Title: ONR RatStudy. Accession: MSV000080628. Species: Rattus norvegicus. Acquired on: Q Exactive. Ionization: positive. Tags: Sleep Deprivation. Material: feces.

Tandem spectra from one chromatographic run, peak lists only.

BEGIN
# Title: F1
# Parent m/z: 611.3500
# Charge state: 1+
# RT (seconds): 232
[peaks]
108.0809 (14)
126.0914 (5)
150.0915 (35)
166.0864 (2)
168.1021 (100)
169.1058 (7)
180.1021 (20)
233.1653 (3)
275.1752 (19)
276.1787 (3)
293.1856 (52)
294.1892 (8)
303.1693 (3)
319.1651 (4)
END

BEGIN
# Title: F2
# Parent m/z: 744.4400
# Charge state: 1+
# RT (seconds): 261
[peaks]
51.0810 (4)
148.0731 (35)
178.0880 (5)
180.1019 (33)
188.0692 (5)
202.0841 (86)
313.2486 (4)
315.1672 (31)
316.1731 (5)
327.1677 (9)
411.8427 (5)
452.2527 (100)
453.2541 (8)
END

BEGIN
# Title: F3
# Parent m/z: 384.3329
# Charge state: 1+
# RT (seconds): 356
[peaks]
55.0546 (6)
57.0706 (7)
69.0701 (9)
81.0699 (11)
87.0445 (6)
92.0525 (5)
95.0859 (9)
109.1013 (7)
123.1169 (5)
213.1649 (7)
338.3435 (6)
365.3229 (7)
367.3371 (9)
384.3299 (100)
END

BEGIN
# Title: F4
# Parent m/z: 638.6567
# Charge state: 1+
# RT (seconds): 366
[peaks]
309.3256 (33)
310.3089 (100)
311.3120 (13)
327.3358 (21)
470.4723 (2)
573.1028 (2)
593.5984 (13)
594.6008 (7)
END

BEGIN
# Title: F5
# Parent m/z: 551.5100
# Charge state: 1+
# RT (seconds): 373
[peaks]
92.9693 (6)
97.0498 (5)
101.0566 (5)
164.9631 (5)
281.2956 (33)
282.2791 (100)
283.2826 (21)
295.2741 (61)
296.2568 (95)
297.2617 (12)
299.3057 (28)
313.2848 (12)
382.8730 (5)
551.5138 (20)
END

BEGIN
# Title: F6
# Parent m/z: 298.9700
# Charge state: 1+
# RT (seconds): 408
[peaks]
64.9780 (5)
80.9481 (3)
87.9772 (19)
89.0601 (14)
90.9768 (57)
95.0103 (3)
104.0083 (17)
133.0858 (6)
162.9980 (100)
164.0010 (4)
177.1129 (3)
184.8891 (14)
190.0198 (5)
283.1746 (6)
END

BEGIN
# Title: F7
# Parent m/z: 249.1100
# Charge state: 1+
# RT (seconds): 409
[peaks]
59.0497 (2)
79.0544 (2)
81.0701 (12)
87.0442 (4)
124.0871 (22)
125.0708 (2)
125.0902 (2)
139.0264 (2)
162.0430 (100)
163.0462 (4)
166.0977 (2)
190.0976 (7)
191.0811 (2)
207.1246 (7)
END

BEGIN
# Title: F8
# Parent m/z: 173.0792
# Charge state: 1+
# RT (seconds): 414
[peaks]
59.0609 (2)
60.0449 (2)
70.0404 (2)
113.0711 (3)
114.0915 (2)
130.0612 (100)
131.0661 (4)
131.0815 (8)
173.0787 (27)
END

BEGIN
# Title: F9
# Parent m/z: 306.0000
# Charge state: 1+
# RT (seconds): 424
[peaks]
62.9822 (3)
64.9779 (14)
76.9323 (2)
87.9773 (2)
90.9767 (44)
101.0711 (4)
170.0303 (100)
171.0333 (3)
171.0962 (2)
180.1020 (2)
234.1727 (2)
END

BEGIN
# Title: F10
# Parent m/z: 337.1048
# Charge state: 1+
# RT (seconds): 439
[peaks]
64.9779 (9)
70.9448 (3)
90.9767 (100)
132.9871 (6)
158.9645 (63)
172.0865 (6)
184.8890 (6)
188.8284 (4)
214.0984 (4)
226.9521 (41)
291.0392 (3)
296.1508 (15)
314.2394 (4)
337.1057 (35)
END

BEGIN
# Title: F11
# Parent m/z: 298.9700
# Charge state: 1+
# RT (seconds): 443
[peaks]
87.9772 (11)
89.0598 (5)
90.9767 (42)
95.0104 (3)
104.0083 (8)
135.0028 (5)
147.0143 (3)
162.9980 (100)
164.0014 (6)
184.8891 (14)
190.0198 (6)
230.9846 (6)
END

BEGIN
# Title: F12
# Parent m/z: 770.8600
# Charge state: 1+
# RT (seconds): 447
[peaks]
90.9767 (41)
158.9639 (55)
226.9521 (100)
254.0540 (6)
355.0053 (7)
362.9255 (9)
429.8192 (7)
478.2749 (8)
END

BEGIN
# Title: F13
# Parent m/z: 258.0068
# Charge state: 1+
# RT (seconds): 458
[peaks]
80.9482 (7)
87.9772 (100)
90.9768 (14)
104.0084 (75)
105.0038 (10)
105.0113 (2)
120.9874 (5)
122.9826 (3)
147.0145 (17)
155.9648 (3)
190.0200 (21)
END

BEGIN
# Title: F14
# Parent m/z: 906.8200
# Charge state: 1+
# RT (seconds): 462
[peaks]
90.9767 (43)
158.9643 (47)
226.9518 (100)
227.9555 (4)
294.9390 (3)
362.9268 (15)
430.9141 (10)
END
